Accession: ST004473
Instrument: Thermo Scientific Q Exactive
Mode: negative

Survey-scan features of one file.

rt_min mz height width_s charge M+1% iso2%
2.84 235.954 1.6e5 16 - - -
2.84 155.083 6.4e4 6 - - -
2.84 107.036 4.6e4 9 - - -
2.84 339.927 3.8e4 10 - - -
2.85 106.041 3.5e5 9 - - -
2.85 857.519 4.8e4 6 1 52 -
2.85 80.940 4.1e4 25 - - -
2.85 404.016 3.8e4 4 - - -
2.85 401.041 3.7e4 4 - - -
2.87 119.035 1.0e5 46 - - -
2.87 180.842 4.4e4 13 - - -
2.88 178.844 5.1e4 13 - - -
2.89 254.882 1.5e5 17 - - -
2.89 209.046 1.2e5 5 - - -
2.89 454.188 5.3e4 4 - - -
2.90 451.214 4.2e4 4 - - -
2.90 357.062 3.7e4 5 - - -
2.91 251.013 5.8e4 14 - - -
2.92 393.278 3.2e5 6 1 22 32
2.92 248.080 8.2e4 9 2 25 -
2.92 427.169 8.0e4 4 - - -
2.93 114.896 3.9e4 7 - - -
2.94 762.509 1.4e5 5 1 41 26
2.94 327.077 7.2e4 11 - - -
2.94 206.082 6.5e4 7 - - -
2.94 790.540 6.1e4 5 1 47 85
2.94 134.845 4.2e4 4 - - -
2.95 766.540 2.1e5 6 1 44 -
2.95 198.954 1.7e5 6 - - -
2.95 70.946 1.7e5 4 - - -
2.95 72.943 1.5e5 4 - - -
2.95 140.976 1.3e5 3 - - -
2.95 195.976 1.3e5 3 - - -
2.95 142.973 1.3e5 3 - - -
2.95 242.176 1.0e5 5 - - -
2.95 738.508 9.8e4 6 1 46 -
2.95 193.979 9.8e4 3 - - -
2.95 92.025 7.2e4 22 - - -
2.95 197.973 6.0e4 2 - - -
2.95 97.965 5.7e4 4 - - -
2.95 309.102 5.7e4 7 - - -
2.95 192.067 5.4e4 8 - - -
2.95 116.004 4.8e4 4 - - -
2.95 144.035 4.5e4 2 - - -
2.95 254.939 3.8e4 4 - - -
2.96 330.919 3.1e5 7 1 22 41
2.96 71.014 3.1e5 7 - - -
2.96 258.921 2.1e5 7 - - -
2.96 276.978 1.1e5 6 - - -
2.96 276.932 1.1e5 7 - - -
2.96 252.942 8.7e4 5 - - -
2.96 88.004 8.1e4 45 - - -
2.96 108.902 8.0e4 7 - - -
2.96 329.923 7.6e4 6 - - -
2.96 313.095 7.0e4 6 - - -
2.96 176.046 4.1e4 4 - - -
2.96 172.098 4.1e4 8 - - -
2.96 278.975 4.0e4 6 - - -
2.97 171.056 9.1e4 6 - - -
2.97 128.999 8.2e4 6 - - -
2.97 816.532 8.0e4 4 1 46 32
2.97 110.899 5.3e4 6 - - -
2.97 257.925 5.0e4 7 - - -
2.97 141.046 5.0e4 4 - - -
2.97 840.533 4.9e4 4 1 63 -
2.97 239.033 4.1e4 7 - - -
2.97 158.082 4.0e4 36 - - -
2.98 135.895 4.1e5 11 1 5 32
2.98 98.967 3.5e5 13 - - -
2.98 96.922 2.1e5 21 - - -
2.98 132.900 1.9e5 11 - - -
2.98 173.004 1.9e5 7 - - -
2.98 172.040 1.9e5 6 - - -
2.98 130.957 1.7e5 7 - - -
2.98 136.877 1.5e5 24 - - -
2.98 840.576 1.4e5 6 1 49 -
2.98 115.004 1.1e5 16 - - -
2.98 844.563 9.4e4 4 1 45 28
2.98 241.031 8.9e4 5 - - -
2.98 864.576 8.1e4 6 1 64 29
2.98 214.988 7.8e4 4 - - -
2.98 300.968 7.7e4 6 - - -
2.98 195.033 7.2e4 4 - - -
2.98 175.001 6.4e4 9 - - -
2.98 446.106 6.4e4 4 - - -
2.98 311.912 5.9e4 8 - - -
2.98 130.996 5.9e4 6 - - -
2.98 140.873 4.9e4 21 - - -
2.98 221.053 4.3e4 7 - - -
2.98 140.047 3.7e4 6 - - -
2.99 312.909 2.8e5 8 1 20 39
2.99 138.876 1.4e5 11 - - -
2.99 868.607 1.3e5 8 1 57 -
2.99 816.576 8.2e4 6 1 45 -
2.99 131.071 7.4e4 3 - - -
2.99 132.954 6.4e4 7 - - -
2.99 220.971 6.0e4 9 - - -
2.99 242.104 6.0e4 6 - - -
2.99 130.015 5.4e4 6 - - -
2.99 154.881 4.9e4 13 - - -
2.99 225.026 4.2e4 8 - - -
2.99 844.607 4.1e4 8 - - -
2.99 110.036 3.8e4 31 - - -
3.00 152.884 1.5e5 10 - - -
3.00 210.842 6.4e4 11 - - -
3.00 129.050 5.1e4 40 - - -
3.01 162.842 2.7e5 11 - - -
3.01 74.024 6.4e4 51 - - -
3.01 266.804 5.9e4 10 - - -
3.01 153.031 4.1e4 17 - - -
3.01 191.857 3.9e4 12 - - -
3.01 139.015 3.7e4 21 - - -
3.02 250.982 3.2e5 15 - - -
3.02 164.839 2.6e5 11 - - -
3.02 209.934 2.3e5 10 - - -
3.02 92.034 1.6e5 42 - - -
3.02 150.887 1.4e5 16 - - -
3.02 252.979 1.1e5 15 - - -
3.02 113.024 1.0e5 26 - - -
3.02 166.835 1.0e5 12 - - -
3.02 268.801 9.8e4 11 - - -
3.02 164.838 8.7e4 13 - - -
3.02 270.798 6.8e4 10 - - -
3.02 293.029 6.2e4 9 - - -
3.02 142.051 5.2e4 35 - - -
3.02 212.929 4.2e4 10 - - -
3.02 195.906 4.2e4 17 - - -
3.02 140.963 3.8e4 11 - - -
3.03 126.031 9.4e4 46 - - -
3.03 166.836 7.7e4 11 - - -
3.03 211.931 7.2e4 14 - - -
3.03 296.929 3.8e4 15 - - -
3.04 194.906 2.6e5 18 - - -
3.04 88.040 6.1e4 55 - - -
3.04 136.893 5.2e4 7 - - -
3.04 294.931 3.9e4 17 - - -
3.04 168.832 3.7e4 9 - - -
3.05 105.989 4.3e5 40 - - -
3.05 235.954 3.2e5 20 - - -
3.05 116.972 3.0e5 23 - - -
3.05 286.912 2.5e5 15 - - -
3.05 252.884 2.5e5 15 - - -
3.05 232.925 2.2e5 16 - - -
3.05 254.882 2.2e5 16 - - -
3.05 103.040 1.7e5 50 - - -
3.05 288.909 1.0e5 16 - - -
3.05 196.994 9.9e4 24 - - -
3.05 182.930 5.4e4 10 - - -
3.05 99.047 5.4e4 38 - - -
3.05 236.953 5.3e4 21 - - -
3.05 76.959 4.3e4 24 - - -
3.05 174.992 4.3e4 9 - - -
3.06 189.861 1.3e5 10 - - -
3.06 166.984 1.2e5 22 - - -
3.06 74.962 1.2e5 28 - - -
3.06 209.949 1.0e5 10 - - -
3.06 117.075 7.8e4 41 - - -
3.06 131.071 7.5e4 23 - - -
3.06 217.003 6.6e4 12 - - -
3.06 191.859 6.4e4 12 - - -
3.06 143.868 4.6e4 10 - - -
3.07 123.902 7.5e4 22 - - -
3.07 201.025 4.9e4 12 - - -
3.08 131.091 1.5e5 47 - - -
3.08 111.020 1.4e5 52 - - -
3.08 156.991 1.2e5 25 - - -
3.08 130.034 6.0e4 40 - - -
3.08 278.001 5.4e4 19 - - -
3.09 134.047 4.2e5 71 - - -
3.09 172.958 3.0e5 26 - - -
3.09 154.947 2.1e5 26 - - -
3.09 198.892 5.3e4 19 - - -
3.09 94.951 4.7e4 7 - - -
3.10 99.006 4.3e5 23 - - -
3.10 227.087 1.1e5 32 - - -
3.10 200.889 3.7e4 18 - - -
3.11 128.045 7.3e4 43 - - -
3.14 138.876 1.3e5 5 - - -
3.14 95.010 4.8e4 26 - - -
3.15 120.017 5.5e4 35 - - -
3.16 158.124 2.3e5 4 - - -
3.17 157.997 2.1e5 2 - - -
3.17 138.876 1.2e5 8 - - -
3.17 132.921 4.0e4 22 - - -
3.19 169.017 5.0e4 22 - - -
3.20 120.987 4.0e4 37 - - -
3.21 195.089 4.2e4 37 - - -
3.22 158.124 3.3e5 2 - - -
3.23 95.980 1.6e5 57 - - -
3.23 156.067 4.0e4 33 - - -
3.24 82.041 4.0e4 30 - - -
3.25 125.036 5.0e4 67 - - -
3.27 190.087 9.7e4 15 - - -
3.28 108.996 1.9e5 22 - - -
3.28 157.053 1.1e5 8 - - -
3.28 156.965 4.8e4 23 - - -
3.28 181.009 4.8e4 19 - - -
3.28 176.984 4.3e4 20 - - -
3.29 158.124 4.1e5 7 - - -
3.29 120.020 4.2e4 38 - - -
